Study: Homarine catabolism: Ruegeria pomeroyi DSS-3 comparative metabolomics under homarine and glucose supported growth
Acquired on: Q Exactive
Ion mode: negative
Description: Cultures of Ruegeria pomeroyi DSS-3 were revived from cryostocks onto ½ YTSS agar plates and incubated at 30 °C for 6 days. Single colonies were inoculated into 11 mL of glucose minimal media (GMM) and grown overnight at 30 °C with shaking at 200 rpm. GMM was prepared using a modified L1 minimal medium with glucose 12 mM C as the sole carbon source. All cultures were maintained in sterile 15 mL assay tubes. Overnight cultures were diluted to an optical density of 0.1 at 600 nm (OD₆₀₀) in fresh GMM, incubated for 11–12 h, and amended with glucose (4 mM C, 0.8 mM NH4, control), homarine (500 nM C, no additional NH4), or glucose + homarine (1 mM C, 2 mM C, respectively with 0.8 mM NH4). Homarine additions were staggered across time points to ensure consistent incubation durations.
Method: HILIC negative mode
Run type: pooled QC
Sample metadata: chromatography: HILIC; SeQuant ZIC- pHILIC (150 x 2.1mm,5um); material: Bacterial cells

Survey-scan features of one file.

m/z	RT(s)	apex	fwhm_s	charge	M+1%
119.0239	381	5.9e4	5	-	-
78.9177	381	4.1e4	11	-	-
96.9762	382	4.0e5	41	-	-
61.1154	382	1.4e5	12	-	-
128.0091	382	5.0e4	66	-	-
134.9720	383	4.2e4	6	-	-
123.9010	384	4.0e4	12	-	-
164.0345	384	4.2e4	5	-	-
159.0766	385	5.3e4	41	-	-
226.8633	385	4.5e4	34	-	-
248.0797	386	6.0e4	20	-	-
157.0510	388	1.8e5	7	-	-
89.0133	388	5.1e4	6	-	-
187.0619	388	5.1e4	7	-	-
171.1018	388	3.8e4	20	-	-
107.0432	389	2.5e5	9	-	-
138.0662	389	1.1e5	9	-	-
225.0889	389	6.0e4	8	-	-
174.0777	389	5.8e4	6	-	-
108.0385	389	4.4e4	12	-	-
80.9639	391	3.8e5	17	-	-
61.0166	391	1.9e5	6	-	-
66.0085	391	1.7e5	8	-	-
92.0242	392	3.9e5	9	-	-
111.0552	392	1.4e5	10	-	-
133.0397	392	6.0e4	11	-	-
201.0773	392	5.7e4	8	-	-
152.0456	392	4.6e4	11	-	-
272.8832	392	4.4e4	20	-	-
158.0464	392	4.0e4	9	-	-
213.0737	393	1.5e5	9	-	-
85.0282	394	1.4e5	67	-	-
239.1399	394	1.0e5	146	-	-
134.9720	394	4.6e4	45	-	-
336.8984	395	3.8e4	45	-	-
61.0168	396	1.1e5	4	-	-
61.0359	398	9.0e4	66	-	-
311.9014	398	5.2e4	13	-	-
188.9388	398	4.9e4	9	-	-
76.0109	398	4.1e4	39	-	-
152.0344	399	4.5e4	21	-	-
61.9862	401	4.6e4	29	-	-
187.0618	402	4.6e4	9	-	-
133.0589	402	4.2e4	8	-	-
68.9945	402	3.9e4	10	-	-
146.9649	404	4.8e4	66	-	-
169.0974	406	9.2e4	76	-	-
115.0025	406	4.5e4	22	-	-
159.0667	408	4.4e5	4	-	-
138.0662	408	4.3e5	4	-	-
202.0728	408	3.9e5	7	-	-
177.0774	408	3.8e5	4	-	-
84.0191	408	3.7e5	6	-	-
149.0459	408	3.6e5	4	-	-
130.0400	408	3.6e5	4	-	-
108.0555	408	3.5e5	4	-	-
134.0713	408	3.5e5	6	-	-
162.0665	408	3.2e5	4	-	-
173.0823	408	3.1e5	4	-	-
97.0395	408	3.1e5	4	-	-
189.0774	408	2.9e5	4	-	-
111.0552	408	2.9e5	4	-	-
125.0345	408	2.9e5	4	-	-
161.0460	408	2.8e5	6	-	-
65.9973	408	2.7e5	7	-	-
98.0235	408	2.7e5	4	-	-
186.0778	408	2.7e5	4	-	-
225.0890	408	2.6e5	7	-	-
111.0188	408	2.3e5	4	-	-
146.0714	408	2.3e5	4	-	-
172.0620	408	2.3e5	7	-	-
69.0082	408	2.2e5	4	-	-
173.0460	408	2.2e5	7	-	-
164.0457	408	2.1e5	4	-	-
190.0727	408	2.0e5	7	-	-
99.0188	408	2.0e5	5	-	-
127.0502	408	2.0e5	5	-	-
216.0886	408	2.0e5	6	-	-
119.0239	408	1.9e5	10	-	-
152.0455	408	1.8e5	6	-	-
137.0345	408	1.8e5	5	-	-
113.0344	408	1.7e5	5	-	-
67.0289	408	1.7e5	5	-	-
184.0621	408	1.7e5	5	-	-
161.0823	408	1.7e5	5	-	-
198.0779	408	1.6e5	4	-	-
98.0347	408	1.6e5	5	-	-
90.0085	408	1.6e5	7	-	-
160.0507	408	1.6e5	6	-	-
165.0773	408	1.6e5	5	-	-
94.0035	408	1.6e5	4	-	-
138.0298	408	1.5e5	5	-	-
93.0082	408	1.5e5	5	-	-
135.0554	408	1.5e5	8	-	-
162.0776	408	1.4e5	5	-	-
201.0774	408	1.4e5	7	-	-
96.0554	408	1.4e5	4	-	-
96.9589	408	1.4e5	4	-	-
164.0820	408	1.3e5	6	-	-
126.0297	408	1.3e5	4	-	-
96.0078	408	1.3e5	6	-	-
146.0351	408	1.2e5	8	-	-
123.0189	408	1.2e5	4	-	-
204.0886	408	1.2e5	9	-	-
185.0824	408	1.1e5	8	-	-
135.0302	408	1.1e5	6	-	-
114.0185	408	1.0e5	22	-	-
116.0242	408	9.9e4	6	-	-
150.0298	408	9.6e4	8	-	-
117.0187	408	9.3e4	6	-	-
87.0075	408	8.8e4	6	-	-
110.0236	408	8.8e4	5	-	-
85.9984	408	8.7e4	6	-	-
115.0502	408	8.5e4	6	-	-
210.0782	408	8.4e4	7	-	-
100.0392	408	8.1e4	49	-	-
100.0028	408	7.4e4	6	-	-
85.0395	408	6.8e4	6	-	-
112.0140	408	6.7e4	8	-	-
183.0668	408	6.6e4	16	-	-
242.1038	408	5.9e4	6	-	-
71.0126	408	5.7e4	9	-	-
370.8687	408	5.1e4	28	-	-
158.0714	408	4.8e4	9	-	-
116.0342	408	4.2e4	11	-	-
76.9868	409	8.0e4	11	-	-
146.0237	412	4.0e4	56	-	-
116.9274	414	3.2e5	55	-	-
126.9969	414	2.8e5	7	-	-
272.8832	415	4.1e4	24	-	-
157.0108	415	4.0e4	4	-	-
311.9015	416	4.3e4	15	-	-
226.8581	418	5.5e4	35	-	-
366.0351	419	4.1e4	32	-	-
258.9211	419	4.0e4	12	-	-
128.0342	422	3.6e5	12	-	-
61.0157	422	8.6e4	9	-	-
140.9850	423	1.1e5	21	-	-
95.9829	423	5.4e4	21	-	-
124.9903	424	6.6e4	19	-	-
84.9894	424	3.9e4	25	-	-
159.0667	425	4.3e5	4	-	-
186.0778	425	3.8e5	4	-	-
162.0664	425	3.2e5	4	-	-
177.0774	425	3.1e5	4	-	-
189.0774	425	3.0e5	4	-	-
124.0505	425	3.0e5	7	-	-
110.0348	425	2.8e5	9	-	-
172.0621	425	2.8e5	4	-	-
95.0238	425	2.7e5	4	-	-
200.0936	425	2.6e5	5	-	-
202.0728	425	2.6e5	6	-	-
149.0459	425	2.6e5	4	-	-
138.0662	425	2.4e5	5	-	-
90.0085	425	2.4e5	5	-	-
119.0239	425	2.4e5	5	-	-
216.0886	425	2.3e5	4	-	-
173.0824	425	2.3e5	4	-	-
146.0714	425	2.3e5	4	-	-
108.0555	425	2.3e5	4	-	-
133.0396	425	2.3e5	5	-	-
108.0191	425	2.2e5	4	-	-
161.0458	425	2.2e5	5	-	-
198.0778	425	2.1e5	4	-	-
164.0457	425	1.8e5	4	-	-
144.0557	425	1.8e5	4	-	-
201.0775	425	1.8e5	6	-	-
93.0082	425	1.7e5	6	-	-
160.0616	425	1.7e5	6	-	-
174.0777	425	1.6e5	7	-	-
152.0456	425	1.6e5	4	-	-
191.0569	425	1.6e5	6	-	-
184.0620	425	1.6e5	4	-	-
148.0618	425	1.6e5	5	-	-
97.0395	425	1.6e5	8	-	-
187.0619	425	1.6e5	6	-	-
225.0889	425	1.6e5	5	-	-
146.0350	425	1.6e5	5	-	-
160.0507	425	1.5e5	7	-	-
191.0932	425	1.5e5	5	-	-
190.0728	425	1.5e5	4	-	-
173.0460	425	1.4e5	4	-	-
134.0713	425	1.4e5	5	-	-
111.0188	425	1.4e5	8	-	-
162.0776	425	1.3e5	5	-	-
158.0462	425	1.3e5	6	-	-
185.0824	425	1.3e5	4	-	-
135.0553	425	1.3e5	7	-	-
116.0242	425	1.3e5	7	-	-
137.0346	425	1.2e5	7	-	-
165.0773	425	1.2e5	5	-	-
255.0997	425	1.1e5	8	-	-
203.0932	425	1.1e5	5	-	-
161.0824	425	1.0e5	11	-	-
164.0821	425	9.6e4	7	-	-
139.0502	425	9.6e4	4	-	-
94.0286	425	9.2e4	3	-	-
196.0620	425	8.7e4	7	-	-
237.0891	425	8.4e4	8	-	-
150.0299	425	8.0e4	8	-	-
